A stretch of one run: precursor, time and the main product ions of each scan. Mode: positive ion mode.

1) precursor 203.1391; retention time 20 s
mass         Abund %
=========================
203.137      71
186.112      16
185.128      18
168.102      28
158.129      26
144.066      15
140.107      24
126.055      13
116.071      44
114.091      15
103.123      16
100.076      86
100.039      16
97.028       83
86.097       100
84.081       37
72.081       23
70.065       53

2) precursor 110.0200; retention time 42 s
mass         Abund %
=========================
96.009       13
88.023       8
88.004       5
87.004       100
79.018       11
77.999       5
56.965       7

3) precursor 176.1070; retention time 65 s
mass         Abund %
=========================
176.107      100
158.003      5
153.956      11
146.961      27
135.945      12
134.060      3
132.037      5
128.951      35
125.961      7
125.003      22
114.971      6
107.950      3
106.992      7
97.008       4
90.948       3
88.969       7
72.081       3
55.935       10

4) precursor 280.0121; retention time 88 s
mass         Abund %
=========================
280.012      5
270.028      89
258.035      8
252.018      24
232.056      4
227.042      4
226.039      95
208.028      100
190.017      6

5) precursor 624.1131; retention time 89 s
mass         Abund %
=========================
447.072      28
430.060      5
429.060      44
403.082      17
386.073      14
385.071      100
367.060      12
359.091      6
341.081      24
270.028      79
252.018      29
226.039      83
208.028      85

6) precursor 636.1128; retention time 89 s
mass         Abund %
=========================
441.061      47
282.028      100
264.017      79
238.039      13

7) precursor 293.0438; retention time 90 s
mass         Abund %
=========================
288.039      4
275.149      5
271.031      5
270.028      100
269.992      5
252.018      27
234.112      8
226.039      64
226.002      5
225.004      4
208.028      68
190.017      4
178.987      5
147.044      36
70.065       5

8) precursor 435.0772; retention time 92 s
mass         Abund %
=========================
415.071      18
241.027      5
240.024      100
196.061      5
196.034      39
178.050      9

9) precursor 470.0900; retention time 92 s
mass         Abund %
=========================
447.070      20
429.062      32
403.080      10
386.074      10
385.071      100
367.061      12
359.092      13
341.080      21
288.038      5
270.028      69
252.018      25
226.039      98
208.028      92

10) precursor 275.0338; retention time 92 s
mass         Abund %
=========================
270.028      62
252.019      16
250.019      7
232.008      9
226.039      100
209.032      7
208.028      98
205.097      6
204.013      9
188.071      16
134.060      17

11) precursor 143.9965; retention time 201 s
mass         Abund %
=========================
122.019      23
121.966      5
120.981      12
102.970      26
98.096       5
88.023       46
84.960       100
79.018       73
70.013       9
56.965       11

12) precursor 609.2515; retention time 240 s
mass         Abund %
=========================
568.230      5
551.223      6
550.215      28
488.266      5
471.262      10
470.257      57
453.250      16
452.247      100
426.270      5
229.964      8
89.060       6

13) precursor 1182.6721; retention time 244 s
mass         Abund %
=========================
546.541      5
414.299      8
377.949      4
345.658      4
288.758      4
250.758      4
222.098      5
204.087      100
186.076      22
168.065      20
148.044      5
138.055      35
126.054      23

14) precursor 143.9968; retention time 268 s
mass         Abund %
=========================
122.019      11
121.966      25
120.981      4
102.970      9
98.096       5
88.023       67
84.960       31
79.018       100
70.013       12
56.965       11

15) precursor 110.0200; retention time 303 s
mass         Abund %
=========================
96.009       11
88.004       4
87.004       100
77.999       6

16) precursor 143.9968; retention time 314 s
mass         Abund %
=========================
122.019      6
121.966      32
102.970      6
88.023       65
84.960       28
79.018       100
70.013       12
62.929       4
56.965       11

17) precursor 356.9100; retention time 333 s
mass         Abund %
=========================
288.921      22
220.935      59
90.977       100

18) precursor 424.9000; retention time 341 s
mass         Abund %
=========================
288.921      28
220.935      61
90.977       100

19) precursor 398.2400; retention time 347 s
mass         Abund %
=========================
398.244      12
363.270      13
362.267      100

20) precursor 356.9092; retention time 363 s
mass         Abund %
=========================
288.922      20
220.935      58
90.977       100

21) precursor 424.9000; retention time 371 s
mass         Abund %
=========================
288.922      32
220.935      69
90.977       100

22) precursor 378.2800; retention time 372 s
mass         Abund %
=========================
324.289      53
106.951      12
95.086       5
62.060       100

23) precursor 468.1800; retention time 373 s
mass         Abund %
=========================
468.181      6
432.203      14
396.229      21
361.253      7
360.251      100

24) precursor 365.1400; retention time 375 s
mass         Abund %
=========================
365.137      100
354.264      9
185.138      8
90.977       40
80.948       12

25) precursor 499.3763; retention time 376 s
mass         Abund %
=========================
499.376      61
469.364      5
415.318      4
226.952      63
158.964      61
90.977       100

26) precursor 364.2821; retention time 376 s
mass         Abund %
=========================
364.283      100
159.968      1
158.964      2
104.035      1
90.977       11
80.948       2
78.046       1

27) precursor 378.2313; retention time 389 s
mass         Abund %
=========================
356.220      7
355.215      53
338.208      12
337.205      100
319.194      27
261.101      8
243.090      24

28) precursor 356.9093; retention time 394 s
mass         Abund %
=========================
288.922      22
220.935      57
90.977       100

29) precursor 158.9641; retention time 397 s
mass         Abund %
=========================
117.960      4
102.091      16
90.977       100
64.978       5
57.070       4

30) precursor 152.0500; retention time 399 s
mass         Abund %
=========================
152.047      100
138.980      11
133.974      12
128.019      9
115.964      19
111.020      15
100.014      18
98.007       14
97.010       64
89.002       17
88.023       12
88.004       89
87.004       8
78.999       7
59.073       28
58.066       13

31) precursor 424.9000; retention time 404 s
mass         Abund %
=========================
288.921      32
220.935      59
90.977       100

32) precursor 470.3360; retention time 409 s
mass         Abund %
=========================
470.337      100
345.239      35
321.276      64
289.077      8
271.253      7
265.963      10
239.281      7
158.965      7
157.976      6
145.909      6
129.987      27
96.867       6
90.977       11
76.009       6
62.982       7

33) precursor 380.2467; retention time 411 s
mass         Abund %
=========================
358.235      5
357.231      52
340.223      10
339.220      100
322.212      5
321.210      40
195.123      13
145.133      5
133.086      8
89.060       13

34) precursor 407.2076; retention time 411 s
mass         Abund %
=========================
407.207      47
379.211      26
362.237      100
360.222      5
350.236      29

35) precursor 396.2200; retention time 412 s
mass         Abund %
=========================
355.193      54
337.181      100
335.166      30
168.220      6
129.988      11
91.930       5
73.042       5
64.026       5
62.060       55

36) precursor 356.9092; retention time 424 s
mass         Abund %
=========================
288.922      18
220.935      60
90.977       100

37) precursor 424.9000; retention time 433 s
mass         Abund %
=========================
288.922      29
220.935      65
90.977       100

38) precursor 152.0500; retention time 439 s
mass         Abund %
=========================
152.047      44
138.980      13
133.975      16
128.019      4
117.959      6
115.964      26
111.020      24
109.019      4
100.014      24
98.007       12
97.010       73
89.002       17
88.004       100
87.004       5
78.999       7
59.073       15
58.066       7

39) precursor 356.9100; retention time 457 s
mass         Abund %
=========================
288.922      30
220.934      64
90.977       100

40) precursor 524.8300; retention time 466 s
mass         Abund %
=========================
523.058      7
415.114      6
390.310      7
320.862      35
313.729      6
291.914      8
252.875      74
184.889      100
90.977       24
86.959       6

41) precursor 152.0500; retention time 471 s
mass         Abund %
=========================
152.047      23
138.980      9
133.975      13
117.959      4
115.964      23
111.020      25
109.020      6
100.014      19
98.007       15
97.010       66
89.002       19
88.004       100
78.999       7
59.073       7
58.066       5

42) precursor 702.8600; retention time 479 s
mass         Abund %
=========================
589.328      5
439.334      5
362.924      7
226.951      100
158.964      55
90.977       62

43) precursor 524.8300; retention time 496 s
mass         Abund %
=========================
388.850      6
320.864      48
252.876      86
184.889      100
115.999      5

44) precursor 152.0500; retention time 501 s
mass         Abund %
=========================
152.047      55
138.980      16
133.975      15
115.964      22
111.020      17
100.014      16
98.007       11
97.010       69
89.002       24
88.004       100
78.999       6
59.073       16
58.066       12

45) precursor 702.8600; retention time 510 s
mass         Abund %
=========================
411.414      4
362.926      7
226.952      100
158.964      55
90.977       48

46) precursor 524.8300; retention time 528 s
mass         Abund %
=========================
467.285      8
320.863      39
252.877      78
194.876      7
184.889      100
130.958      6
84.954       7

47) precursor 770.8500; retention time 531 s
mass         Abund %
=========================
739.941      7
633.472      5
584.251      6
536.579      5
379.115      5
362.927      10
348.932      5
309.731      6
226.952      100
158.964      58
90.977       42

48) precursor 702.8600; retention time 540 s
mass         Abund %
=========================
362.925      13
226.952      100
158.964      51
90.977       47

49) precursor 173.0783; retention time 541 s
mass         Abund %
=========================
173.078      100
130.981      6
130.061      23
115.067      7
86.096       15
68.003       5

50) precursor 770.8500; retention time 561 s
mass         Abund %
=========================
400.845      6
362.926      8
226.952      100
166.009      6
158.964      59
90.977       56

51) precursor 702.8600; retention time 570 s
mass         Abund %
=========================
542.737      4
362.929      13
226.951      100
209.835      5
158.964      47
90.977       36

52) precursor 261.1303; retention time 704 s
mass         Abund %
=========================
261.131      100
251.934      3
223.795      3
196.025      3
176.041      3
158.969      2
107.967      12
96.102       3
58.066       2

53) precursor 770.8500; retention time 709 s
mass         Abund %
=========================
430.912      6
362.927      17
226.952      100
158.964      60
90.977       49

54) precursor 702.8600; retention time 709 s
mass         Abund %
=========================
362.927      14
226.952      100
158.964      58
90.977       48

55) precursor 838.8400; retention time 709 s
mass         Abund %
=========================
430.914      12
362.927      18
294.938      4
226.952      100
158.964      50
90.977       35

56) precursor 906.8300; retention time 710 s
mass         Abund %
=========================
430.915      10
362.927      16
226.952      100
158.964      50
90.977       40

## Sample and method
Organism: Homo sapiens
Acquired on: Q Exactive
Preparation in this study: Stool (about 30 mg) extracted; C18 reversed-phase LC-MS/MS, positive mode, Q Exactive; 5 µL injection.
Method: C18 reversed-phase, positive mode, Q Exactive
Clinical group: inflammatory bowel disease
Material: feces
Project: SEED - Hyperbaric
MassIVE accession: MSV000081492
